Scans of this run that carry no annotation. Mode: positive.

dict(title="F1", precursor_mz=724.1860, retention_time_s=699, msms=[(87.0456,70.6),(117.0917,62.5),(158.9661,59.2),(175.1335,37.9),(226.9559,100.0),(233.1769,39.5),(313.2050,34.3),(351.7323,31.7),(380.2457,42.1),(409.2698,62.5),(409.7787,34.0),(417.2496,33.0),(438.2876,32.7),(447.2934,70.8),(467.3133,99.7),(467.8069,33.7),(496.3342,66.4),(496.8393,41.4),(505.3338,50.1),(525.3617,32.4),(554.3748,73.1),(563.3738,56.0),(564.3916,32.4),(621.4235,40.5),(679.4653,56.3),(704.4757,36.3),(706.1616,35.9),(706.4924,59.2)])

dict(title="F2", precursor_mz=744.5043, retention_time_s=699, msms=[(81.0313,2.4),(87.0437,12.0),(145.0862,2.5),(158.9643,4.1),(200.1263,4.0),(203.1286,6.9),(226.9541,4.7),(229.1489,5.0),(261.1661,3.0),(341.2043,3.1),(417.2592,3.5),(423.2695,3.6),(515.3240,2.7),(707.4639,3.1),(724.8328,2.8),(725.1519,5.0),(725.5033,13.1),(725.8425,22.4),(726.1733,12.2),(726.5045,5.3),(728.8327,3.9),(729.1653,3.2),(729.8345,2.9),(741.4935,4.5),(741.9925,2.5),(742.5025,4.3),(744.5025,100.0)])

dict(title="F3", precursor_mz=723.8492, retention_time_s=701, msms=[(87.0464,52.3),(117.0919,88.3),(175.1362,56.0),(226.9505,65.0),(233.1768,60.4),(351.2244,42.0),(371.2441,65.3),(380.2528,53.3),(389.2502,36.7),(398.8391,37.0),(400.2625,36.7),(409.2681,100.0),(437.2824,39.3),(438.2948,83.0),(438.7871,57.7),(447.2902,68.0),(448.3049,44.3),(467.3096,95.3),(467.8208,54.7),(496.3332,66.4),(496.8376,56.0),(505.3450,52.0),(525.3627,60.6),(525.8593,63.0),(583.3985,50.3),(612.4076,41.0),(621.4184,51.7),(679.4554,76.0)])

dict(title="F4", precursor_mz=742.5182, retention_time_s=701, msms=[(87.0456,100.0),(90.9793,31.0),(115.0749,25.8),(117.0936,34.5),(175.1359,21.5),(200.1235,43.2),(200.9551,22.3),(203.1305,22.8),(226.9483,22.3),(229.1447,47.6),(233.1763,28.9),(261.1735,28.9),(481.3076,19.4),(724.8111,24.8),(725.5030,52.2),(725.8510,21.7),(728.8313,31.0),(729.1618,66.5),(739.4543,24.8),(740.5184,32.5)])

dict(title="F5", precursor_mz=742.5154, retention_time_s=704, msms=[(87.0447,100.0),(99.0799,21.5),(117.0907,30.4),(158.9668,22.9),(200.1233,44.6),(203.1348,24.2),(226.9567,26.3),(258.1727,23.7),(417.2466,22.9),(539.3596,32.3),(725.4972,83.6),(726.1764,23.4),(728.8353,68.6),(729.1725,62.4),(729.4999,26.6),(739.4888,21.8),(740.1753,29.6),(740.5097,27.7),(740.8448,43.8)])

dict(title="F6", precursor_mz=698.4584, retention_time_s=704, msms=[(87.0453,7.0),(90.9737,6.1),(158.9664,44.8),(226.9531,81.5),(362.9298,8.9),(695.7980,5.8),(696.1531,5.2),(696.4620,5.6),(698.4614,100.0)])

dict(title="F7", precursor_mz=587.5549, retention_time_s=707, msms=[(158.9689,1.8),(587.5518,100.0)])

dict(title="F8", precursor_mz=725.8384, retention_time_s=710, msms=[(175.1352,2.1),(215.1463,2.3),(226.9540,1.6),(233.1758,1.4),(380.2492,2.1),(389.2509,3.2),(409.2713,3.0),(409.7741,2.8),(429.2870,1.5),(438.2901,5.3),(438.7962,2.4),(439.3050,1.4),(447.2958,3.3),(467.3103,3.7),(467.8176,2.0),(496.3293,3.8),(496.8338,1.7),(505.3387,2.6),(525.3588,2.5),(525.8577,2.3),(554.3729,2.4),(563.3798,2.1),(583.9047,1.7),(587.5527,1.4),(621.4240,2.1),(622.4200,1.8),(679.4626,3.1),(725.8378,100.0)])

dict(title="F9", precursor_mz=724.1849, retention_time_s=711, msms=[(87.0446,49.6),(117.0918,56.2),(157.1054,31.9),(175.1367,33.5),(186.1271,30.8),(226.9511,32.9),(233.1749,41.5),(351.2304,36.7),(371.2464,35.6),(380.2502,29.0),(380.7465,30.0),(389.2497,47.3),(409.2717,94.4),(417.2502,28.5),(438.2914,87.9),(447.2959,100.0),(467.3134,77.9),(496.3297,39.2),(496.8374,39.2),(505.3362,45.4),(525.3538,70.0),(525.8593,31.5),(554.3717,64.4),(563.3786,48.8),(583.3928,29.0),(583.9012,29.6),(621.4178,65.8),(679.4664,55.4)])

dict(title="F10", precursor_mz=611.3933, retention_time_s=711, msms=[(135.0015,5.5),(158.9659,7.3),(200.9510,8.5),(226.9532,6.0),(281.2937,13.4),(282.2809,34.9),(282.3210,8.5),(299.3077,28.3),(300.3115,5.1),(309.3246,6.6),(310.2794,4.6),(310.3130,36.6),(311.3179,6.2),(327.3401,27.1),(328.3431,8.7),(565.5651,17.8),(566.5766,8.2),(588.3853,4.6),(588.8905,6.2),(609.6711,4.6),(611.3935,100.0)])

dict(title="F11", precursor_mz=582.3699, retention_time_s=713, msms=[(90.9785,14.8),(158.9659,42.5),(174.9366,10.8),(175.0376,11.2),(176.0686,14.7),(226.9526,50.7),(282.2806,9.8),(579.3516,10.4),(582.3707,100.0)])

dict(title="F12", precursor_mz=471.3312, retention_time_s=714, msms=[(471.3328,100.0)])

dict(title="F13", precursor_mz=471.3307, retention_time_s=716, msms=[(471.3308,100.0)])

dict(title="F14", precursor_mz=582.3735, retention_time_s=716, msms=[(90.9773,20.9),(158.9651,39.1),(175.0349,25.6),(226.9530,35.0),(282.2808,10.1),(559.3655,10.6),(582.3721,100.0)])

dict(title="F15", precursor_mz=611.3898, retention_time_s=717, msms=[(158.9644,5.6),(200.9536,12.7),(282.2804,43.4),(282.3155,12.2),(283.2810,6.0),(299.3083,20.5),(300.3101,6.2),(309.3267,8.9),(310.3116,41.7),(311.3126,9.7),(327.3366,27.1),(565.5700,20.8),(566.5671,6.6),(588.3923,11.7),(611.3904,100.0)])

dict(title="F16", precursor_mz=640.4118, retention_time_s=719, msms=[(158.9652,12.1),(162.9996,10.8),(226.9510,10.7),(283.2690,6.5),(298.9700,12.8),(617.4122,5.6),(617.9151,6.0),(640.4141,100.0)])

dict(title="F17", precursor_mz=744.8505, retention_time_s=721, msms=[(87.0448,8.2),(117.0918,5.9),(158.9615,5.8),(186.1265,5.2),(200.9564,6.5),(226.9531,8.9),(270.9804,6.8),(389.2492,9.2),(438.2868,5.6),(447.2943,7.5),(467.8116,4.9),(496.3351,5.9),(496.8285,7.2),(525.3524,6.3),(554.3735,5.0),(554.8809,6.6),(563.3560,4.3),(679.4548,6.3),(699.4692,4.5),(725.5022,24.4),(725.8363,14.2),(726.1644,18.6),(726.5115,13.7),(729.1616,5.7),(741.4890,13.0),(741.9865,7.5),(742.4860,5.1),(744.8472,100.0)])

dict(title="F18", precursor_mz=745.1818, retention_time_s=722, msms=[(87.0452,7.3),(117.0895,2.8),(157.1024,2.9),(175.1346,4.4),(186.1264,6.4),(226.9510,7.9),(342.2338,3.8),(351.2191,3.0),(380.2456,3.1),(389.2525,3.8),(447.2990,3.1),(467.3160,3.1),(467.8114,3.1),(496.8429,4.6),(505.3466,3.3),(525.3509,3.1),(554.3965,4.0),(583.3983,3.2),(621.4319,4.0),(679.4524,4.6),(724.8181,3.0),(725.1627,4.2),(725.4984,9.6),(725.8400,9.3),(726.1760,5.1),(741.9721,5.4),(742.4929,4.7),(745.1841,100.0)])

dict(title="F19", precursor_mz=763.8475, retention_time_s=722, msms=[(87.0454,14.2),(145.0874,3.2),(157.1255,4.4),(158.9690,4.2),(197.1211,3.1),(200.1236,3.1),(203.1311,8.8),(216.9269,6.4),(226.9520,10.8),(229.1417,4.3),(261.1708,6.9),(287.1832,3.4),(417.2409,3.5),(475.2872,4.2),(727.4755,8.7),(727.9838,5.4),(728.4788,3.8),(744.5212,3.8),(744.8502,7.2),(745.1815,15.7),(745.5154,6.7),(745.8452,3.5),(748.8520,3.3),(763.8469,100.0)])

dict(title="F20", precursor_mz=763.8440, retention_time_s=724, msms=[(87.0442,10.8),(90.9781,3.2),(117.0903,2.7),(145.0860,3.3),(158.9648,2.3),(200.1250,5.0),(203.1300,4.0),(216.9251,3.8),(226.9532,11.4),(261.1761,4.9),(341.1931,2.3),(362.9282,4.4),(430.9196,3.9),(475.2924,2.3),(727.4705,3.2),(744.1565,2.3),(744.8543,12.9),(745.1853,12.3),(745.5182,4.9),(745.8609,3.3),(748.8411,2.4),(763.8470,100.0)])

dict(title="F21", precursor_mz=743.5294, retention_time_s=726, msms=[(117.0928,40.9),(158.9656,53.9),(175.1351,77.7),(200.9522,42.5),(226.9529,76.1),(380.2544,50.2),(409.2643,100.0),(409.7683,30.8),(438.2901,80.6),(438.7910,40.1),(447.2944,89.1),(467.3075,46.1),(496.3392,85.8),(505.3357,46.6),(525.3614,51.0),(525.8585,47.4),(612.4120,40.1),(621.4199,56.3),(679.4532,38.5),(725.8268,53.4),(726.1695,41.7),(737.4990,56.3),(741.4854,96.3),(741.9825,52.2)])

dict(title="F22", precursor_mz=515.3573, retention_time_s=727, msms=[(90.9775,6.1),(107.9696,12.5),(158.9638,19.5),(176.0665,8.8),(184.8915,5.3),(226.9511,18.2),(243.9457,12.2),(515.3557,100.0)])

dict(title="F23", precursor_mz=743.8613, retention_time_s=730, msms=[(87.0440,28.0),(117.0917,35.0),(186.1252,34.7),(226.9545,40.9),(233.1763,26.6),(313.2006,32.5),(351.2266,36.7),(371.2453,34.2),(380.2430,44.5),(389.2520,31.6),(409.2656,34.7),(409.7735,54.3),(438.2866,100.0),(447.2946,37.5),(467.3085,77.6),(468.3186,27.4),(496.3302,68.0),(496.8260,51.5),(505.3354,56.0),(525.3519,30.5),(554.3762,39.5),(563.3759,46.2),(583.9077,31.6),(679.4677,56.0),(724.8126,29.4),(737.4995,31.6),(738.5004,31.1),(741.9857,29.4)])

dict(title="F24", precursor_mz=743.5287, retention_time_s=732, msms=[(87.0442,43.9),(117.0911,49.2),(157.1210,31.8),(175.1347,52.0),(186.1248,30.9),(200.9528,53.6),(226.9513,41.4),(380.2455,50.8),(389.2471,44.5),(409.2729,69.0),(409.7694,53.6),(438.2889,35.9),(438.7928,47.0),(447.2972,66.8),(467.3119,70.7),(467.8152,40.3),(496.3336,55.2),(496.8194,36.2),(505.3323,44.5),(525.3539,72.9),(554.3781,38.4),(554.8765,56.9),(563.3714,55.2),(583.8992,31.5),(621.4132,34.3),(679.4585,38.4),(737.5103,100.0),(741.9897,37.0)])

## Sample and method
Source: Mus musculus
Mass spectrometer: maXis
Preparation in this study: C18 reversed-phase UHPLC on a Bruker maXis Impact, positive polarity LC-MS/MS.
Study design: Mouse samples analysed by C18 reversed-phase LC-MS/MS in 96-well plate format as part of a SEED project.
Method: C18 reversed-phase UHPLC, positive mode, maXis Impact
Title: SEED - select analysis files
